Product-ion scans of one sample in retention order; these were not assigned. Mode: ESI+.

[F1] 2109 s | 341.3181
strong (>30%): 91.0574 152.0610 167.0905 228.0974 229.0389 233.0386
medium (5-30%): 77.0358 81.0677 165.0717 181.0639 215.0167 229.0462

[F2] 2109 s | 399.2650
strong (>30%): 175.0155
medium (5-30%): 157.0083
weak (<5%): 77.0399

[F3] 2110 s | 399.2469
strong (>30%): 175.0146
medium (5-30%): 77.0356
weak (<5%): 57.0739 77.0434 159.1146

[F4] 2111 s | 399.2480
strong (>30%): 175.0154
medium (5-30%): 77.0412 157.0047 399.2449

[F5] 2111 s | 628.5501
strong (>30%): 404.1137 404.1321 415.2628 451.3640 516.2454
medium (5-30%): 133.0873 136.0396 355.0518 453.3541

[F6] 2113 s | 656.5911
strong (>30%): 400.3597 509.4657 656.5964
medium (5-30%): 397.2888 399.3488 638.5992
weak (<5%): 100.0726 100.0798 399.3642

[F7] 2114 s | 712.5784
strong (>30%): 425.3335 439.3463 549.5041
medium (5-30%): 119.0874 254.8273 311.2968
weak (<5%): 73.0325

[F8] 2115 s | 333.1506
strong (>30%): 246.2273 273.2326
medium (5-30%): 80.9540 205.1912 245.1213

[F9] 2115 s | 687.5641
strong (>30%): 344.0109 524.4544 524.4794
medium (5-30%): 81.0696 221.0757 222.0809 342.0109 342.0350 355.0773 357.0666 401.9922 413.2925 428.2923 431.0772 432.0946 442.3119

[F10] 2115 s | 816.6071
strong (>30%): 283.2609 816.6138
medium (5-30%): 283.2778
weak (<5%): 147.1028

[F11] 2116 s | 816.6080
strong (>30%): 283.2695 816.6196
medium (5-30%): 133.0874 256.8212 283.2534

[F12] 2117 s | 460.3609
strong (>30%): 119.0873 135.0807 281.1257 415.2180
medium (5-30%): 91.0567 107.0915 415.1853 415.2372
weak (<5%): 69.0348 71.0506 83.0497 105.0685 107.0831

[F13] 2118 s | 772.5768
strong (>30%): 283.2634 772.5799
weak (<5%): 207.0279 256.8224 258.8142 295.1025 297.2787 297.2982 606.5807 755.5721

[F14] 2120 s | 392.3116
strong (>30%): 149.0229 150.0255
medium (5-30%): 121.0319
weak (<5%): 57.0721

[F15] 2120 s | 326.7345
strong (>30%): 98.9857 152.0645 215.0269 251.0377
medium (5-30%): 80.9782 153.0663 174.9851
weak (<5%): 80.9462 168.0623

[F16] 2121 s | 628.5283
strong (>30%): 136.0357 371.1212 404.1202 404.1354 516.2586

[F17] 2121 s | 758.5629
strong (>30%): 281.0535 341.0154 355.0733 429.0924 758.5515
medium (5-30%): 73.0529 147.0662 207.0399 221.0862 248.9902 415.0320 429.0591 439.3530 503.1139 503.1234
weak (<5%): 221.0660

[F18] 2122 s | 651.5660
strong (>30%): 651.5608
medium (5-30%): 115.0887 351.3020 352.2832 369.3092 633.5648
weak (<5%): 70.0665 97.0646 133.0881 159.0737 237.2193 309.2888 333.2861 333.3025 351.3412 352.2679 377.3142 378.3127 395.3320 397.3465

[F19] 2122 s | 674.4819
strong (>30%): 227.1249 383.2029 401.2259 469.3508 483.3469 483.3606 639.4370
medium (5-30%): 97.0973 137.0746 153.0890 157.0855 383.1717 383.2256 401.1957 483.3873 639.4715 674.4740
weak (<5%): 138.0719 171.1020

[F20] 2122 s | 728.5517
strong (>30%): 283.2599
medium (5-30%): 693.5717

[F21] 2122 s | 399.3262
strong (>30%): 147.1165 227.1825 353.3175
medium (5-30%): 105.0669 128.0649 129.0562 189.0858 241.2029
weak (<5%): 145.1026

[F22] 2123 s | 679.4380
strong (>30%): 679.4330
weak (<5%): 567.2913

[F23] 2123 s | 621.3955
strong (>30%): 621.3950
medium (5-30%): 365.1653 475.3347
weak (<5%): 491.3412

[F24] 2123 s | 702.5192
strong (>30%): 702.5096
medium (5-30%): 95.0879 133.0922

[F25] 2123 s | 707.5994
strong (>30%): 707.6027
medium (5-30%): 121.0969 265.2550 535.3010

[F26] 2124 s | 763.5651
strong (>30%): 763.5694
medium (5-30%): 695.5354

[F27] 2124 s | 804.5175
strong (>30%): 271.9869 417.2077 538.2464 538.2731 647.5552
medium (5-30%): 448.2018

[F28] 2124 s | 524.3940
strong (>30%): 75.0463

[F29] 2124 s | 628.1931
strong (>30%): 266.9999 281.0518 355.0690 371.0993
medium (5-30%): 73.0478 207.0307 223.0623 341.0163 404.1126 429.0843 429.0986 445.1211
weak (<5%): 147.0673 149.0466 191.0060 250.9710 265.0132 297.0918 324.9824

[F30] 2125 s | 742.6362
strong (>30%): 441.3371 707.5991
medium (5-30%): 341.2945 341.3142 607.5496 607.5739 742.6281
weak (<5%): 157.0623 157.0722 440.3395 579.4948 725.6000 725.6297

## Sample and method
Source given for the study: vinegar
Instrument: Agilent 5977B,  TripleTOF5600
This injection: material: commercial vinegar
Title: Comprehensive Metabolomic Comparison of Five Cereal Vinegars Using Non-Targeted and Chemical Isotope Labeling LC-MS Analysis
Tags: GC-MS, LC-MS
